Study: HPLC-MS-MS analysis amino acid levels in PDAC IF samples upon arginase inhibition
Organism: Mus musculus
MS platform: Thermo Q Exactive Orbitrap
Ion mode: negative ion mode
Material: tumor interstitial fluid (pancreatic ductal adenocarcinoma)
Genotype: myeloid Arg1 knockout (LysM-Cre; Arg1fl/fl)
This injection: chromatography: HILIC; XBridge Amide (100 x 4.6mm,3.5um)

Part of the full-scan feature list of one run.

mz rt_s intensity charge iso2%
125.9003 472 1.4e5 - -
189.0403 472 1.2e5 - -
351.1410 472 1.1e5 - -
266.0700 472 1.0e5 - -
264.0266 472 8.8e4 - -
169.8774 472 7.2e4 - -
128.3380 472 7.0e4 - -
314.9801 472 5.8e4 - -
279.0599 472 5.8e4 - -
136.9912 472 5.5e4 - -
84.0459 472 4.9e4 - -
133.0457 472 3.8e4 - -
288.0705 474 1.9e5 - -
278.0435 474 1.4e5 - -
272.0967 474 1.3e5 - -
203.0673 474 1.0e5 - -
141.0225 474 8.9e4 - -
167.8776 474 8.4e4 - -
302.0007 474 7.6e4 - -
158.1185 474 7.1e4 - -
127.0766 474 6.3e4 - -
224.0233 474 5.6e4 - -
393.2092 474 3.8e4 - -
140.9719 474 3.8e4 - -
188.0048 474 3.7e4 - -
337.0896 474 3.4e4 - -
142.0202 475 5.3e5 - -
308.0987 475 2.4e5 - -
88.9372 475 2.4e5 - -
198.0746 475 2.3e5 - -
365.1205 475 2.1e5 - -
116.0669 475 1.9e5 - -
214.0486 475 1.9e5 - -
227.0591 475 1.8e5 - -
79.9567 475 1.2e5 - -
262.0694 475 8.8e4 - -
172.9579 475 8.3e4 - -
192.0338 475 8.0e4 - -
156.0014 475 6.6e4 - -
163.0403 475 5.9e4 - -
